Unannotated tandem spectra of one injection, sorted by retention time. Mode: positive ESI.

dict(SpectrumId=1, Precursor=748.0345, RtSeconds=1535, m_z=[236.9651, 246.9175, 288.0078, 388.9915, 432.9186, 523.9639, 564.9429, 591.9974, 673.9903, 675.9543, 693.9869], rel=[17, 10, 15, 20, 5, 18, 15, 4, 13, 18, 100])

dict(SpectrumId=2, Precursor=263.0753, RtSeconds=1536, m_z=[121.0247, 143.0315], rel=[15, 100])

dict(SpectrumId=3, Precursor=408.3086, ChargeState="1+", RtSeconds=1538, m_z=[81.0099, 94.0242, 150.0908, 250.1731, 362.2880], rel=[9, 32, 18, 100, 4])

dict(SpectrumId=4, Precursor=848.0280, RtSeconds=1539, m_z=[220.9635, 303.8893, 426.9957, 503.9579, 553.9918, 635.9661, 675.9812, 793.4263, 808.0203], rel=[74, 16, 11, 100, 40, 11, 99, 5, 68])

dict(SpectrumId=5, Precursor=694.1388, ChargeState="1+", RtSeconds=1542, m_z=[411.9974, 506.0607, 506.1773, 600.0925, 694.1348], rel=[6, 100, 7, 91, 74])

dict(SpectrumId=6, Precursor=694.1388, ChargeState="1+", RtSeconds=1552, m_z=[412.0245, 430.0198, 506.0549, 506.9119, 510.4706, 524.0598, 600.1044, 601.0631, 694.1425], rel=[11, 30, 42, 4, 4, 11, 50, 25, 100])

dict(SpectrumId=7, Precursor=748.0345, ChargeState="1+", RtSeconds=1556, m_z=[339.9303, 409.9528, 469.9533, 561.9657, 655.9592, 675.9672, 676.9388, 693.9866, 694.9769, 700.4139], rel=[13, 7, 7, 13, 4, 25, 13, 100, 18, 11])

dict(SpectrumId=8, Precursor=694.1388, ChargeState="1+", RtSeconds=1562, m_z=[173.1257, 230.0348, 412.0330, 488.0446, 506.0594, 600.1039], rel=[8, 42, 4, 5, 90, 100])

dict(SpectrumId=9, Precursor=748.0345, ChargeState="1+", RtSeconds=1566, m_z=[90.0147, 299.9307, 344.2165, 465.2732, 469.9580, 561.9284, 611.3851, 693.9844], rel=[11, 26, 4, 14, 4, 8, 5, 100])

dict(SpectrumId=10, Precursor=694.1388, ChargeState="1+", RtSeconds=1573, m_z=[202.0152, 506.0604, 600.0899], rel=[31, 97, 100])

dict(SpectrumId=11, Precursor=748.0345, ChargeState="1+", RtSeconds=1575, m_z=[111.1197, 341.9002, 357.9509, 369.9861, 431.9388, 469.9542, 523.9410, 543.9691, 563.9554, 581.9841, 655.9712, 675.9494, 676.9376, 694.0034, 694.9969, 748.0303], rel=[30, 14, 38, 13, 100, 25, 12, 19, 15, 11, 21, 6, 28, 87, 14, 16])

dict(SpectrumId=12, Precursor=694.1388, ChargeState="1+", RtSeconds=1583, m_z=[81.0309, 92.0028, 127.1562, 191.1385, 214.0447, 412.0338, 505.8674, 506.0580, 507.0673, 508.7946, 524.0536, 600.1100, 601.0807, 601.9936, 603.0422], rel=[48, 27, 5, 23, 45, 34, 16, 92, 17, 10, 27, 100, 12, 25, 21])

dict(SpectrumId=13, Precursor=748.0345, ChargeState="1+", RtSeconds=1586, m_z=[111.9703, 216.9490, 236.9582, 256.9536, 543.9517, 561.9849, 672.3765, 675.9779, 677.2692, 693.9972, 716.4058, 748.0388], rel=[16, 15, 16, 12, 36, 4, 4, 40, 6, 100, 19, 26])

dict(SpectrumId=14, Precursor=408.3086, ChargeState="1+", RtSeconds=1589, m_z=[81.0143, 94.0269, 95.8685, 108.0394, 123.0593, 164.1023, 164.1958, 250.1836], rel=[67, 22, 4, 60, 14, 87, 4, 100])

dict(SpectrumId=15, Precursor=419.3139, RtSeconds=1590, m_z=[57.0721, 71.0867, 149.0182, 278.1391], rel=[46, 100, 96, 5])

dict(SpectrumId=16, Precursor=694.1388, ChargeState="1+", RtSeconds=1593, m_z=[312.2962, 430.0111, 506.0573, 508.3768, 524.0616, 556.2510, 557.6457, 600.0933, 601.0759, 642.5836, 694.1345], rel=[8, 26, 18, 9, 9, 6, 6, 100, 24, 9, 58])

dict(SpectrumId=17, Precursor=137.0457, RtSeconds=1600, m_z=[110.0322], rel=[100])

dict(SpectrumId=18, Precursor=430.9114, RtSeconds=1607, m_z=[64.9751, 65.5613, 94.5046, 158.9597], rel=[54, 14, 6, 100])

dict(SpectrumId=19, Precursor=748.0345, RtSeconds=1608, m_z=[149.9685, 438.1808, 523.9195, 543.9608, 675.9787, 693.9851, 719.4594], rel=[18, 18, 15, 7, 20, 100, 6])

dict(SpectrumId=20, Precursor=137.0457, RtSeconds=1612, m_z=[91.0476, 103.0479, 103.1067, 110.0963, 137.0479], rel=[15, 21, 2, 4, 100])

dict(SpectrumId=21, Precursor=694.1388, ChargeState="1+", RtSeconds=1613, m_z=[506.0605, 600.1113, 694.1295], rel=[36, 100, 27])

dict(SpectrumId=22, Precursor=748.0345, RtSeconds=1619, m_z=[236.9653, 339.9327, 360.2125, 440.0002, 452.9427, 453.0737, 501.0661, 675.9821, 693.9896, 694.1420, 694.9842, 701.4590, 748.0263], rel=[20, 33, 12, 35, 38, 5, 9, 18, 100, 5, 12, 7, 39])

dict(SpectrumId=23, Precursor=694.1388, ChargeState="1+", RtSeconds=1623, m_z=[293.0162, 430.0177, 506.0565, 600.0922, 694.1439], rel=[37, 24, 61, 77, 100])

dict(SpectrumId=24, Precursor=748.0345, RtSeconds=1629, m_z=[149.1289, 225.9311, 357.9374, 358.0340, 411.9282, 451.9692, 655.9789, 675.9678, 693.9825], rel=[8, 20, 51, 7, 18, 35, 8, 49, 100])

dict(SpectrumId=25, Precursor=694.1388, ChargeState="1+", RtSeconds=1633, m_z=[122.0091, 506.0499, 600.0938, 601.1015], rel=[26, 37, 100, 4])

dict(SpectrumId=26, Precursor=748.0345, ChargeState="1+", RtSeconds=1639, m_z=[55.0518, 133.0851, 357.9543, 431.9432, 495.9550, 561.9364, 581.9792, 655.9980, 675.9570, 693.9828], rel=[26, 42, 6, 16, 25, 7, 46, 13, 30, 100])

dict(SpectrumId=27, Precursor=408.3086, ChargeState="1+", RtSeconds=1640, m_z=[81.0184, 94.0245, 105.0752, 133.0784, 177.1065, 179.0010, 250.1730], rel=[72, 49, 9, 100, 44, 62, 20])

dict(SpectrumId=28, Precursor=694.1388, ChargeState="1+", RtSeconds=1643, m_z=[122.0146, 412.9860, 506.0533, 507.0642, 524.0495, 524.1453, 600.0921, 694.1331], rel=[54, 22, 59, 5, 10, 6, 100, 82])

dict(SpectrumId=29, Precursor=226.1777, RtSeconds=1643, m_z=[81.0708, 107.0851, 184.9664, 212.9781], rel=[13, 6, 100, 18])

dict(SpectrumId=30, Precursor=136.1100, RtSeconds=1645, m_z=[65.0096, 121.0814, 136.1098], rel=[11, 8, 100])

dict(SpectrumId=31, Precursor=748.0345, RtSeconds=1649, m_z=[55.0538, 89.0530, 166.9204, 227.9177, 452.8948, 561.9473, 675.9847, 693.9065, 694.0034, 694.0960, 713.4144, 713.5253, 748.0336], rel=[41, 35, 28, 18, 32, 42, 96, 21, 100, 33, 25, 5, 7])

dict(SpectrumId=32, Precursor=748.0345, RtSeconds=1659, m_z=[111.9705, 245.9327, 286.9152, 297.9243, 380.9471, 455.2526, 523.9506, 581.9744, 612.0221, 675.9903, 693.9872, 695.0000], rel=[7, 13, 12, 5, 12, 6, 6, 9, 5, 24, 100, 14])

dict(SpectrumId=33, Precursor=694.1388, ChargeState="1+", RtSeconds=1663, m_z=[86.1067, 506.0524, 600.1111, 694.1295], rel=[83, 60, 100, 68])

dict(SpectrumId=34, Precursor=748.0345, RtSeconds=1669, m_z=[153.0490, 389.2538, 561.9376, 563.9433, 655.9491, 675.9960, 693.9935, 695.3782], rel=[47, 74, 23, 9, 23, 43, 100, 4])

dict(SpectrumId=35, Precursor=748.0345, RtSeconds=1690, m_z=[161.0349, 341.2014, 460.9697, 480.0027, 570.3394, 615.9880, 655.9530, 675.9545, 693.8885, 693.9754, 702.3868], rel=[23, 8, 4, 23, 22, 11, 17, 15, 8, 100, 13])

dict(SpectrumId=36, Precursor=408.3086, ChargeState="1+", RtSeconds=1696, m_z=[81.0144, 136.1219, 164.0989, 401.2861], rel=[17, 39, 9, 100])

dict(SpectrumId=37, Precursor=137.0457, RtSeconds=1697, m_z=[70.0679, 119.0324], rel=[100, 18])

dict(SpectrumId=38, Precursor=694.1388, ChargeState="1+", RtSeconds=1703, m_z=[226.0269, 413.0135, 414.0166, 500.1830, 506.0574, 600.0798, 600.9764, 694.1398], rel=[29, 17, 19, 14, 100, 56, 6, 65])

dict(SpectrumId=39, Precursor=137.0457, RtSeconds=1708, m_z=[77.0404, 94.0403, 94.1005], rel=[100, 33, 15])

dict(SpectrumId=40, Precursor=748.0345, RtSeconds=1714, m_z=[55.0504, 132.9892, 149.9447, 196.9760, 235.9732, 238.9473, 328.0107, 429.9529, 521.9406, 656.0092, 676.0021, 693.9755, 748.0319], rel=[15, 18, 4, 15, 12, 24, 13, 6, 11, 8, 21, 100, 65])

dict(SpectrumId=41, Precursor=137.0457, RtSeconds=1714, m_z=[110.0297, 137.0459], rel=[11, 100])

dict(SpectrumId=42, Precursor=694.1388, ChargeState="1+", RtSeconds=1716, m_z=[77.0357, 367.0183, 412.0030, 506.0634, 600.0997, 694.1398], rel=[24, 15, 4, 44, 96, 100])

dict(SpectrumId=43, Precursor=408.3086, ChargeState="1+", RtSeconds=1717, m_z=[69.0647, 81.0160, 94.0254, 178.1167, 178.1963, 250.1718], rel=[33, 49, 100, 40, 4, 41])

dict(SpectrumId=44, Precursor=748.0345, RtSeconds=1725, m_z=[95.0098, 212.9094, 256.9573, 310.9691, 370.4058, 671.0621, 675.9782, 693.9918, 748.0282], rel=[11, 16, 12, 18, 4, 9, 17, 100, 23])

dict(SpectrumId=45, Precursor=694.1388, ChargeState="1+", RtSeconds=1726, m_z=[293.0304, 369.0531, 430.0316, 506.0480, 506.1724, 506.9818, 524.0424, 600.1131, 694.1321], rel=[16, 5, 12, 71, 5, 7, 6, 100, 49])

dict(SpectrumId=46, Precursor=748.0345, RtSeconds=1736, m_z=[73.0262, 80.0230, 80.0450, 236.9568, 431.9609, 503.9984, 543.9417, 655.9548, 675.9789, 693.9836, 695.2883, 716.4171, 748.0272], rel=[25, 17, 7, 65, 36, 33, 11, 9, 34, 100, 9, 40, 70])

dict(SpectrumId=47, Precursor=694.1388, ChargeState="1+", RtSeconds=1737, m_z=[150.0072, 178.1125, 215.0178, 506.0632, 507.0655, 600.0897, 601.1176], rel=[16, 21, 6, 92, 12, 100, 18])

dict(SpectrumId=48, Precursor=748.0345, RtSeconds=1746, m_z=[84.9634, 288.0076, 298.9136, 298.9598, 317.9207, 328.9574, 449.9449, 450.2103, 452.9308, 543.9554, 564.9282, 693.9930, 748.0447], rel=[9, 28, 17, 18, 40, 8, 27, 17, 14, 34, 11, 100, 21])

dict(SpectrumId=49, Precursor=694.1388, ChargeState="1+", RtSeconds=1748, m_z=[74.9250, 154.9835, 506.0577, 600.0956, 601.1193, 694.1344], rel=[5, 29, 31, 31, 6, 100])

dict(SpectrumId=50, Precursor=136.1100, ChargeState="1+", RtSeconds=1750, m_z=[109.0472, 136.1113], rel=[10, 100])

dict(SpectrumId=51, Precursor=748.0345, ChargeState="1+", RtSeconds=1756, m_z=[89.0595, 162.9598, 163.9386, 227.9177, 271.8957, 275.9904, 361.8972, 449.9382, 564.9537, 655.9500, 675.9791, 693.9891, 748.0274], rel=[16, 13, 23, 14, 9, 5, 15, 17, 15, 20, 23, 100, 73])

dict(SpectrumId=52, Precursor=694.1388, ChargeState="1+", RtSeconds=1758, m_z=[256.9963, 506.0567, 507.0617, 524.0533, 600.1073, 694.1459], rel=[22, 100, 4, 10, 50, 47])

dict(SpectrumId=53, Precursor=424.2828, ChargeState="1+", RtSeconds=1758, m_z=[158.9595, 239.1543, 239.2391, 269.1803], rel=[31, 73, 9, 100])

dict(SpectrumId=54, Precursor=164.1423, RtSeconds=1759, m_z=[120.0763, 120.1365, 149.1186, 164.1415], rel=[65, 8, 26, 100])

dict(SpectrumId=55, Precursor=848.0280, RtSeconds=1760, m_z=[274.2660, 543.9442, 595.0032, 595.0466, 623.9833, 807.9965, 848.0331], rel=[4, 20, 13, 9, 34, 100, 6])

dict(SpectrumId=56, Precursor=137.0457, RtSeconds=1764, m_z=[93.0653, 94.0322, 94.0939, 121.0938], rel=[13, 100, 5, 86])

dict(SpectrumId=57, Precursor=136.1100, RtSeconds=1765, m_z=[65.0408, 120.0799, 136.1111], rel=[1, 12, 100])

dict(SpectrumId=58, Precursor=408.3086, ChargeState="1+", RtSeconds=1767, m_z=[81.0154, 89.0596, 94.0199, 108.0371, 224.1345, 250.1650], rel=[56, 100, 31, 42, 24, 13])

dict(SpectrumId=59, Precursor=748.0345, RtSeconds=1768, m_z=[256.9612, 257.0240, 320.9133, 440.9730, 541.9442, 543.9336, 563.9554, 676.0031, 693.9975, 697.8253], rel=[71, 26, 7, 37, 25, 10, 25, 7, 100, 12])

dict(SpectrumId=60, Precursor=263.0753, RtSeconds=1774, m_z=[143.0311, 217.0749], rel=[100, 14])

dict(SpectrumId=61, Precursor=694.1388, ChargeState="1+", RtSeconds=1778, m_z=[412.0078, 506.0681, 600.1008, 601.0667, 694.1411], rel=[16, 32, 100, 11, 48])

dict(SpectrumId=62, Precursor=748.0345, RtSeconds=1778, m_z=[186.1729, 270.9197, 341.8990, 517.1702, 521.9531, 543.9537, 564.9423, 592.0114, 693.9824, 695.6495, 748.0292], rel=[6, 19, 83, 7, 8, 21, 45, 40, 100, 5, 38])

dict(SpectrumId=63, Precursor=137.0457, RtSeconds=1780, m_z=[96.0825, 122.0774, 137.0425], rel=[10, 27, 100])

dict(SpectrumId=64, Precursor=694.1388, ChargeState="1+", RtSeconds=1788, m_z=[122.0087, 288.0440, 364.2880, 506.0594, 524.0449, 560.3446, 600.0982, 694.1362], rel=[13, 11, 6, 86, 9, 5, 100, 67])

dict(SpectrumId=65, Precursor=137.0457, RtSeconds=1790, m_z=[136.1097, 137.0489, 137.1125], rel=[42, 100, 25])

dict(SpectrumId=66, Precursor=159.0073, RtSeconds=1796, m_z=[64.9779], rel=[100])

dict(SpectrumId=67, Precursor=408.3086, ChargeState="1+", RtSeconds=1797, m_z=[81.0196, 94.0293, 162.6891, 250.1719], rel=[100, 71, 4, 32])

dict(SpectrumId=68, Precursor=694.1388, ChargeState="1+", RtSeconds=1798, m_z=[215.0159, 336.9663, 506.0523, 506.3281, 507.0746, 600.0999, 694.1309], rel=[5, 15, 55, 10, 4, 74, 100])

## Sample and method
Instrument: 6530A Q-TOF LC/MS
Preparation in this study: Standards analysed by LC-MS/MS on an Agilent 6530A Q-TOF with collision energies of 10, 20 and 30 eV.
Study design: MS2 spectra of purified schizokinen and its analogues (schizokinen, schizokinen A, N-deoxy-schizokinen, N-deoxy-schizokinen A) were acquired at three collision energies for molecular networking. The runs are standards named by precursor m/z.
Run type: standard
Data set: Schizokinen and its analogues - MS2 - molecular networking
